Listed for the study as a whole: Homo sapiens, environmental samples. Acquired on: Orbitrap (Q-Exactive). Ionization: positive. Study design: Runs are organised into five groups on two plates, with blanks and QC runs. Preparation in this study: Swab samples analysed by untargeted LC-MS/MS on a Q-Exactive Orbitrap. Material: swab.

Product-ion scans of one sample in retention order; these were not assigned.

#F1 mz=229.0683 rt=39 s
{"moz": [84.9602, 90.0928, 102.9716, 130.1227, 174.9029, 192.9107, 200.9210, 210.9212, 220.9085, 229.0684], "RelativeIntensity": [84, 36, 13, 60, 30, 100, 33, 59, 26, 99]}

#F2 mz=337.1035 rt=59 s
{"moz": [84.0819, 184.1698, 278.8455, 325.6913, 337.1053], "RelativeIntensity": [5, 100, 5, 4, 46]}

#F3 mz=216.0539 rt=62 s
{"moz": [84.9602, 157.0279, 188.0618, 192.9506, 193.9502, 194.9435, 198.0456, 206.0720, 212.9565, 216.0542], "RelativeIntensity": [26, 13, 13, 5, 10, 100, 8, 5, 8, 44]}

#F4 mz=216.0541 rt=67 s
{"moz": [84.9603, 102.9711, 157.0280, 188.0608, 192.9502, 193.9500, 194.9435, 198.0471, 212.9558, 216.0544], "RelativeIntensity": [25, 5, 8, 8, 8, 12, 100, 8, 7, 54]}

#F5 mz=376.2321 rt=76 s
{"moz": [81.0710, 102.0918, 123.1184, 186.0768, 244.1203, 248.3142, 258.1371, 276.1485, 372.2360, 376.2327], "RelativeIntensity": [5, 100, 13, 8, 11, 6, 20, 30, 6, 98]}

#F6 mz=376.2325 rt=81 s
{"moz": [93.8725, 102.0917, 123.1182, 186.0789, 187.0615, 241.0760, 244.1201, 258.1366, 276.1470, 376.2315], "RelativeIntensity": [4, 100, 17, 7, 5, 5, 5, 9, 10, 62]}

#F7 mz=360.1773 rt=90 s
{"moz": [102.0917, 123.1182, 193.9341, 216.1256, 308.8664], "RelativeIntensity": [100, 31, 5, 13, 5]}

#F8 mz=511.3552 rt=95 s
{"moz": [84.0820, 102.0924, 123.1180, 128.0889, 158.0863, 175.1179, 196.2033, 238.0938, 328.1984, 511.3548], "RelativeIntensity": [19, 7, 6, 11, 5, 5, 5, 5, 8, 100]}

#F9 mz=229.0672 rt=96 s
{"moz": [84.9610, 136.0096, 192.9130, 197.0419, 198.0466, 200.9210, 210.9244, 218.9309, 221.0365, 229.0682], "RelativeIntensity": [14, 5, 7, 100, 5, 16, 14, 9, 5, 54]}

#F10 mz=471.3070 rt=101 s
{"moz": [102.0917, 103.0957, 114.0561, 123.1184, 128.1086, 134.0502, 170.1174, 184.1713, 302.2017, 471.3058], "RelativeIntensity": [100, 2, 5, 14, 3, 2, 15, 2, 9, 70]}

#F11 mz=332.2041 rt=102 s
{"moz": [76.0330, 81.0708, 102.0534, 123.1184, 140.1446, 149.0614, 190.2331, 195.9140, 280.2265, 332.2064], "RelativeIntensity": [4, 5, 4, 20, 7, 30, 4, 4, 4, 100]}

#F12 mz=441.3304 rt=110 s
{"moz": [81.0709, 84.0817, 102.0918, 103.0956, 123.1180, 140.1449, 184.1716, 227.0559, 314.3672, 441.3325], "RelativeIntensity": [2, 5, 100, 4, 5, 9, 4, 2, 2, 71]}

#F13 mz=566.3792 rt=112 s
{"moz": [84.0819, 102.0917, 123.1182, 126.0564, 183.1129, 184.1175, 184.1721, 209.1301, 302.2020, 566.3802], "RelativeIntensity": [4, 100, 10, 11, 73, 7, 4, 4, 8, 72]}

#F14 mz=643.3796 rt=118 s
{"moz": [84.0821, 102.0917, 123.1184, 184.1722, 202.1100, 260.1129, 261.1187, 342.1966, 385.2751, 643.3790], "RelativeIntensity": [22, 70, 23, 27, 17, 59, 8, 16, 9, 100]}

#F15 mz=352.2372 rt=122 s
{"moz": [84.0817, 97.0661, 99.0451, 99.0811, 101.0609, 131.0712, 184.1695, 185.1750, 230.1426, 231.1481], "RelativeIntensity": [5, 12, 5, 3, 6, 5, 100, 11, 14, 3]}

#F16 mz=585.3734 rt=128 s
{"moz": [84.0818, 102.0916, 123.1183, 128.1080, 202.1069, 228.1266, 284.1899, 385.2738, 386.2768, 585.3749], "RelativeIntensity": [10, 100, 15, 4, 41, 4, 16, 5, 4, 94]}

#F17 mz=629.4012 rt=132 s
{"moz": [84.0818, 102.0917, 103.0956, 123.1184, 128.1083, 184.1720, 246.1332, 429.3012, 446.2462, 629.4006], "RelativeIntensity": [3, 100, 4, 14, 4, 3, 25, 5, 9, 71]}

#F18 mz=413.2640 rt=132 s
{"moz": [89.0607, 102.0919, 282.0687, 301.1461, 413.2656], "RelativeIntensity": [7, 51, 6, 25, 100]}

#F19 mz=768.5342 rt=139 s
{"moz": [84.0821, 102.0917, 123.1185, 128.1082, 202.1102, 302.1983, 385.2695, 386.2791, 467.3485, 768.5355], "RelativeIntensity": [14, 100, 9, 5, 10, 4, 17, 4, 4, 45]}

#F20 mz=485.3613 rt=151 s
{"moz": [84.0821, 102.0917, 103.0960, 123.1185, 128.1088, 184.1716, 302.2009, 313.2444, 377.2572, 485.3606], "RelativeIntensity": [3, 100, 3, 15, 4, 6, 14, 3, 3, 60]}

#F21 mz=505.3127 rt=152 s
{"moz": [99.0454, 102.0922, 123.1178, 162.0777, 202.1083, 358.2271, 362.9385, 405.2309, 464.4236, 505.3126], "RelativeIntensity": [8, 8, 13, 14, 19, 13, 7, 35, 7, 100]}

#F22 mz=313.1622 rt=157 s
{"moz": [105.0349, 123.1184, 129.0554, 133.0648, 138.0655, 149.0597, 181.0860, 183.0627, 216.1266, 313.1617], "RelativeIntensity": [14, 13, 9, 100, 7, 67, 27, 18, 14, 57]}

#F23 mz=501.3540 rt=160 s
{"moz": [84.0816, 89.0607, 102.0917, 103.0961, 123.1183, 184.1714, 200.1673, 317.0390, 351.2446, 501.3537], "RelativeIntensity": [3, 4, 100, 3, 12, 4, 13, 2, 3, 76]}

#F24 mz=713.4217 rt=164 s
{"moz": [81.0709, 84.0821, 123.1182, 159.0654, 202.1103, 216.1231, 217.1284, 298.2006, 499.3058, 713.4180], "RelativeIntensity": [5, 16, 16, 28, 14, 100, 8, 21, 6, 34]}

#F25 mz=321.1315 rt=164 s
{"moz": [85.0660, 102.0922, 116.0479, 123.1181, 168.1034, 306.6924, 321.1307], "RelativeIntensity": [3, 7, 4, 5, 7, 3, 100]}

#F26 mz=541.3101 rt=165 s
{"moz": [84.0822, 102.0925, 123.1176, 140.1069, 141.1116, 202.1071, 216.1255, 284.1890, 341.2110, 541.3101], "RelativeIntensity": [16, 6, 14, 100, 9, 58, 9, 8, 17, 42]}

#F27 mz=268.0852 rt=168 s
{"moz": [105.0348, 138.0913, 171.0351, 189.0460, 209.0509, 227.0589, 245.0695, 246.0727, 263.0800, 264.0872], "RelativeIntensity": [6, 61, 7, 6, 5, 47, 100, 9, 59, 9]}

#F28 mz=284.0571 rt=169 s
{"moz": [89.0611, 123.1184, 187.0074, 225.0236, 239.1525, 243.0309, 245.0693, 261.0418, 262.0447, 279.0565], "RelativeIntensity": [7, 6, 6, 8, 8, 10, 12, 100, 16, 6]}

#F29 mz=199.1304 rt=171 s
{"moz": [100.0760, 125.0029, 128.9509, 135.9453, 140.0466, 146.9612, 153.9578, 155.9766, 158.9613, 199.1306], "RelativeIntensity": [26, 17, 77, 28, 16, 55, 18, 12, 34, 100]}

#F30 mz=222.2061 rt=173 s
{"moz": [113.9650, 119.0505, 141.9605, 155.9747, 156.9850, 159.9708, 165.0565, 177.9564, 178.1250, 200.9725], "RelativeIntensity": [28, 20, 23, 90, 33, 24, 20, 56, 34, 100]}

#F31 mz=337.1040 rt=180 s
{"moz": [75.9443, 149.0723], "RelativeIntensity": [54, 100]}

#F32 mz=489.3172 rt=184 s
{"moz": [84.0818, 102.0917, 103.0961, 123.1181, 128.1084, 136.1116, 184.1703, 227.9635, 302.2000, 489.3168], "RelativeIntensity": [4, 100, 3, 12, 2, 2, 6, 2, 3, 38]}

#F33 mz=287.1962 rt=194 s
{"moz": [90.9772, 123.1185, 124.0883, 158.9656, 165.1150, 166.0990, 220.9378, 233.0916, 242.7525, 263.0848], "RelativeIntensity": [100, 4, 16, 15, 5, 7, 40, 4, 5, 4]}

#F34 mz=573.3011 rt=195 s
{"moz": [81.0711, 102.0929, 123.1169, 125.0976, 145.0494, 202.1073, 203.1133, 228.1263, 373.2036, 573.3008], "RelativeIntensity": [5, 4, 17, 6, 20, 100, 10, 7, 7, 32]}

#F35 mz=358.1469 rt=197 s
{"moz": [155.0328, 179.1085, 211.0574, 225.2078, 255.0835, 311.1131, 311.1461, 312.1545, 313.1290, 358.1463], "RelativeIntensity": [6, 3, 19, 3, 42, 5, 100, 18, 6, 22]}

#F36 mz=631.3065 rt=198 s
{"moz": [81.0711, 84.0821, 123.1170, 125.0976, 202.1073, 203.0547, 260.1126, 261.1161, 373.1954, 631.3077], "RelativeIntensity": [10, 10, 33, 17, 22, 22, 100, 12, 23, 32]}

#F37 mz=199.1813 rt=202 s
{"moz": [88.9697, 100.0761, 125.0039, 128.9509, 135.9454, 146.9614, 153.9559, 158.9612, 176.9742, 199.1803], "RelativeIntensity": [15, 32, 16, 100, 32, 68, 25, 36, 17, 43]}

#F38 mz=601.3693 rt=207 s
{"moz": [81.0707, 84.0817, 100.1194, 102.0918, 123.1182, 128.1082, 200.1676, 306.1408, 574.7328, 601.3691], "RelativeIntensity": [4, 3, 3, 100, 13, 3, 5, 3, 4, 57]}

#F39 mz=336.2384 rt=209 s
{"moz": [81.0708, 124.1216, 149.0728, 202.1103, 220.8385], "RelativeIntensity": [37, 22, 100, 24, 25]}

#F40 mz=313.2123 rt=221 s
{"moz": [84.9607, 105.0351, 133.0657, 149.0597, 212.2040, 226.0500, 241.1699, 266.9123, 295.1943, 308.9024], "RelativeIntensity": [5, 13, 8, 100, 12, 5, 4, 4, 6, 5]}

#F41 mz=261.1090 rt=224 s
{"moz": [90.9779, 116.0540, 133.0657, 149.0246, 175.0302, 195.0402, 209.9997, 240.0101, 257.0643, 261.1085], "RelativeIntensity": [19, 5, 9, 5, 4, 5, 13, 5, 12, 100]}

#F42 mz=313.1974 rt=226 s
{"moz": [81.0710, 91.0550, 105.0348, 123.1183, 133.0877, 149.0597, 165.0883, 248.9038, 271.1552, 313.1983], "RelativeIntensity": [3, 2, 7, 4, 3, 61, 31, 3, 9, 100]}

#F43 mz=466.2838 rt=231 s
{"moz": [84.0818, 102.0924, 123.1184, 151.0770, 195.1039, 212.1304, 252.1593, 253.1667, 278.1764, 466.2812], "RelativeIntensity": [16, 7, 26, 6, 22, 10, 100, 9, 7, 95]}

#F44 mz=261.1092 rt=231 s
{"moz": [84.9606, 90.9780, 116.0540, 149.0250, 175.0290, 196.1847, 196.2038, 214.2172, 233.7478, 261.1084], "RelativeIntensity": [6, 34, 6, 27, 11, 8, 6, 9, 7, 100]}

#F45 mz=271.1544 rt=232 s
{"moz": [125.0975, 153.0908, 167.1086, 169.0858, 179.0725, 192.9137, 197.0809, 220.9078, 225.1484, 271.1531], "RelativeIntensity": [21, 48, 17, 100, 23, 18, 95, 16, 45, 64]}

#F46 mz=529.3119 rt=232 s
{"moz": [89.0611, 123.1182, 133.0870, 220.0832, 260.1133, 382.2285, 389.1960, 429.2242, 430.2342, 529.3113], "RelativeIntensity": [26, 25, 7, 15, 43, 20, 11, 47, 22, 100]}

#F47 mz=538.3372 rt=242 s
{"moz": [81.0709, 123.1169, 195.1399, 298.2058, 338.2323, 339.2360, 364.2511, 375.3363, 534.4729, 538.3362], "RelativeIntensity": [6, 39, 5, 12, 100, 29, 5, 3, 3, 57]}

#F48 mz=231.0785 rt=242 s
{"moz": [81.0713, 84.9609, 133.0663, 148.0880, 174.1300, 175.0153, 176.0213, 190.0990, 192.9122, 204.9367], "RelativeIntensity": [8, 6, 28, 7, 12, 100, 7, 7, 8, 6]}

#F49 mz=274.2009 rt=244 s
{"moz": [84.9608, 95.0868, 99.9874, 117.9990, 206.9806, 211.9837, 229.1224, 229.9982, 232.9319, 247.1326], "RelativeIntensity": [11, 11, 65, 37, 14, 45, 100, 34, 30, 66]}

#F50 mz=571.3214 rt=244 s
{"moz": [81.0712, 84.0821, 102.0926, 123.1170, 145.0495, 162.0781, 202.1072, 203.1107, 228.1262, 571.3218], "RelativeIntensity": [7, 4, 4, 16, 16, 5, 100, 9, 4, 26]}

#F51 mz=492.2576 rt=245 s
{"moz": [89.0606, 90.9779, 119.0872, 133.0648, 134.0697, 151.0771, 220.9356, 279.1257, 288.9244, 297.1375], "RelativeIntensity": [4, 4, 12, 100, 6, 3, 4, 4, 4, 17]}

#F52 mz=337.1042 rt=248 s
{"moz": [149.0618, 149.0730, 155.0328, 167.1709, 273.1021, 291.1219, 291.1523, 296.1539, 337.1044], "RelativeIntensity": [6, 26, 8, 5, 5, 8, 5, 8, 100]}

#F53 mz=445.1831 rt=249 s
{"moz": [83.0504, 111.0456, 119.0858, 129.0558, 133.0649, 134.0697, 147.0441, 149.0618, 151.0762, 297.1364], "RelativeIntensity": [6, 6, 28, 8, 100, 7, 30, 7, 5, 3]}

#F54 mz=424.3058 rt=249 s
{"moz": [81.0708, 84.0817, 90.9778, 102.0917, 103.0957, 123.1184, 128.1085, 220.9363, 288.9256, 424.3121], "RelativeIntensity": [7, 5, 20, 100, 7, 25, 6, 11, 6, 31]}

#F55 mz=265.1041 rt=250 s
{"moz": [80.8977, 81.0705, 133.1010, 169.0419, 182.9050, 213.1268, 237.1013], "RelativeIntensity": [64, 77, 75, 66, 71, 72, 100]}

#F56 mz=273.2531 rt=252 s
{"moz": [84.9608, 109.1024, 193.1605, 195.1380, 196.1413, 228.1986, 232.9318, 250.9417, 255.1612, 256.1626], "RelativeIntensity": [8, 10, 8, 54, 100, 27, 18, 10, 9, 67]}

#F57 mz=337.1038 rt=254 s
{"moz": [125.0965, 144.8616, 149.0722, 296.1537, 329.1306, 337.1039], "RelativeIntensity": [5, 5, 12, 9, 7, 100]}

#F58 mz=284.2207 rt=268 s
{"moz": [89.0607, 95.0865, 109.1024, 117.0700, 133.0649, 133.0870, 134.0696, 143.0870, 240.2349, 245.0811], "RelativeIntensity": [13, 11, 13, 55, 100, 13, 13, 39, 24, 29]}

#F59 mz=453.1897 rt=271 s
{"moz": [75.6345, 91.4410, 92.2372, 123.1178, 413.2731, 453.1874], "RelativeIntensity": [5, 5, 6, 12, 27, 100]}

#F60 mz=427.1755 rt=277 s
{"moz": [97.0290, 105.0711, 123.0818, 133.0648, 134.0697], "RelativeIntensity": [21, 2, 2, 100, 9]}

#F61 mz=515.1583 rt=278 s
{"moz": [185.0145, 225.0434, 243.0537, 251.0582, 265.0746, 267.0540, 293.0700, 395.1165, 487.1624, 515.1591], "RelativeIntensity": [17, 100, 69, 18, 20, 19, 24, 20, 29, 31]}

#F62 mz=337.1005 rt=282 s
{"moz": [81.0713, 123.1184, 124.1132, 136.0538, 138.0510, 149.0721, 273.1109, 293.1790, 305.2441, 337.1041], "RelativeIntensity": [7, 9, 7, 25, 25, 20, 6, 35, 5, 100]}

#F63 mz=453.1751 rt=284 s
{"moz": [124.9281, 133.0655, 133.0871, 172.1977, 375.4004, 413.2730], "RelativeIntensity": [16, 28, 19, 17, 23, 100]}

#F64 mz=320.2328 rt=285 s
{"moz": [137.0846, 209.1506, 219.1513, 236.1540, 236.1755, 237.1788, 320.2327], "RelativeIntensity": [4, 12, 4, 5, 100, 18, 15]}

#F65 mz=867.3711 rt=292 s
{"moz": [437.1937, 438.1967, 453.1669, 454.1703, 455.1688], "RelativeIntensity": [17, 5, 100, 27, 6]}

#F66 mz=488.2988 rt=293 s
{"moz": [75.1004, 76.0769, 105.0711, 119.0870, 125.0972, 133.0666, 135.0818, 376.1908, 388.2359, 445.2787], "RelativeIntensity": [100, 15, 13, 53, 15, 53, 19, 13, 11, 13]}

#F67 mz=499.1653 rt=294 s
{"moz": [86.0969, 98.9766, 116.9872, 143.0015, 161.0120, 185.0148, 251.0610, 277.0787, 471.1687, 499.1638], "RelativeIntensity": [100, 21, 15, 44, 42, 33, 13, 16, 32, 68]}

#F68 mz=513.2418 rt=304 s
{"moz": [89.0608, 101.0724, 241.0681, 297.1303, 298.1379, 363.1843, 419.2414, 466.2407, 467.2523, 513.2430], "RelativeIntensity": [25, 27, 50, 100, 29, 25, 69, 72, 27, 94]}

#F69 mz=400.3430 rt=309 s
{"moz": [172.1332, 185.0813, 208.1334, 226.1435, 268.1578, 284.2582, 285.2667, 296.2944, 297.3023, 400.3416], "RelativeIntensity": [100, 19, 20, 17, 13, 81, 14, 34, 15, 91]}

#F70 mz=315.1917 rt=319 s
{"moz": [81.0710, 95.0868, 105.0347, 109.1022, 123.1182, 149.0598, 150.0649, 231.1399, 269.1896, 315.1912], "RelativeIntensity": [7, 12, 10, 6, 9, 49, 9, 7, 15, 100]}

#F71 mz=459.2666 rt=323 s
{"moz": [119.0857, 135.0821, 291.0489, 291.0780, 292.0858, 315.1949, 347.1402, 348.1456, 403.2031, 404.2062], "RelativeIntensity": [25, 8, 3, 51, 11, 3, 46, 12, 100, 30]}

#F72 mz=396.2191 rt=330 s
{"moz": [89.0610, 109.1024, 121.0662, 309.1550, 335.1659, 336.1727, 337.1820, 338.1847, 355.1931, 356.1955], "RelativeIntensity": [11, 6, 13, 11, 36, 6, 100, 28, 85, 25]}

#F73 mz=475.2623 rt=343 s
{"moz": [289.0619, 290.0705, 307.0730, 313.2738, 345.1250, 363.1348, 401.1875, 419.1978, 420.2031, 441.3299], "RelativeIntensity": [88, 20, 21, 24, 74, 45, 38, 100, 33, 17]}

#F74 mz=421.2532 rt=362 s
{"moz": [335.1666, 337.1817, 339.1980, 355.1924, 357.2083, 358.2108, 359.2102, 375.2184, 376.2226, 377.2205], "RelativeIntensity": [23, 20, 15, 23, 100, 26, 26, 48, 16, 16]}

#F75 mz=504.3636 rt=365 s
{"moz": [235.0520, 291.0824, 291.1189, 347.1429, 347.1826, 348.1865, 403.2078, 403.2531, 404.2114, 459.2733], "RelativeIntensity": [30, 24, 56, 27, 100, 22, 56, 41, 17, 31]}

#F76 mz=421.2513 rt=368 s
{"moz": [189.0079, 335.1715, 337.1823, 339.1983, 355.1927, 357.2083, 358.2118, 359.2092, 375.2189, 376.2292], "RelativeIntensity": [13, 21, 22, 17, 29, 100, 25, 21, 52, 13]}

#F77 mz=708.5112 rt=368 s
{"moz": [383.1400, 439.2032, 495.2654, 496.2687, 551.3280, 552.3319, 607.3907, 608.3938, 663.4534, 664.4566], "RelativeIntensity": [25, 50, 100, 40, 47, 25, 47, 27, 38, 23]}

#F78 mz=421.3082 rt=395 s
{"moz": [85.0771, 309.1851, 310.1906, 355.1962, 357.2084, 359.2129, 365.2474, 366.2572, 375.2234, 421.3095], "RelativeIntensity": [2, 5, 1, 1, 3, 2, 15, 5, 1, 100]}

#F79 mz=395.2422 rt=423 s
{"moz": [90.9776, 112.0880, 158.9657, 189.0075, 206.1196, 303.2338, 331.1832, 349.1961, 349.2341, 395.2402], "RelativeIntensity": [7, 6, 5, 6, 7, 8, 5, 6, 40, 100]}

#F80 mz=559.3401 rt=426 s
{"moz": [95.0503, 128.9247, 204.9544, 222.9645, 223.9702, 278.9991, 279.0270, 280.0302, 281.0276, 335.0901], "RelativeIntensity": [5, 7, 8, 69, 6, 5, 100, 15, 6, 13]}

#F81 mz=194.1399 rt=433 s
{"moz": [85.0766, 110.0717, 111.0920, 112.0874, 135.0442, 136.0869, 149.0821, 153.1131, 177.1133, 194.1426], "RelativeIntensity": [48, 55, 78, 99, 65, 100, 53, 52, 69, 86]}

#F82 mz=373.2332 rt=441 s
{"moz": [90.9771, 158.9651, 174.9398, 200.0388, 297.0699, 317.7780, 327.1909, 327.2266, 328.2365, 373.2371], "RelativeIntensity": [79, 5, 5, 4, 4, 4, 6, 100, 29, 24]}

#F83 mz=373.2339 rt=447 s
{"moz": [90.9771, 158.9677, 159.0262, 256.1401, 327.1929, 327.2265, 328.2356, 373.2370], "RelativeIntensity": [89, 4, 4, 4, 7, 100, 23, 23]}

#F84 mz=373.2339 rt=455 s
{"moz": [86.0624, 90.9771, 291.6944, 300.0905, 327.2267, 328.2358, 349.9915], "RelativeIntensity": [3, 76, 4, 3, 100, 18, 3]}

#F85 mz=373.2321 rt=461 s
{"moz": [90.9772, 124.8906, 135.1180, 158.9660, 277.8296, 307.9861, 327.1922, 327.2267, 328.2291, 373.2351], "RelativeIntensity": [100, 3, 4, 4, 3, 4, 7, 94, 22, 33]}

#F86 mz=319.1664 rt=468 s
{"moz": [80.9491, 82.9460, 90.9779, 149.0728, 184.8889, 213.1157, 234.8630, 252.8799, 274.8546, 319.1662], "RelativeIntensity": [3, 1, 4, 3, 38, 3, 2, 4, 10, 100]}

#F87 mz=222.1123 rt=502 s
{"moz": [113.9642, 119.0493, 141.9586, 155.9747, 156.9826, 159.9687, 177.9562, 178.1251, 200.9723, 222.1159], "RelativeIntensity": [35, 24, 22, 97, 43, 28, 68, 26, 100, 54]}

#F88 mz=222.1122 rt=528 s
{"moz": [113.9641, 119.0495, 141.9607, 155.9746, 156.9826, 159.9699, 177.9565, 178.1250, 200.9723, 222.1160], "RelativeIntensity": [33, 41, 26, 100, 38, 31, 88, 29, 86, 93]}

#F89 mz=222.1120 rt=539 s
{"moz": [113.9652, 119.0492, 141.9603, 155.9747, 156.9823, 159.9710, 177.9588, 178.1226, 200.9721, 222.1157], "RelativeIntensity": [20, 34, 24, 92, 41, 24, 65, 33, 100, 75]}
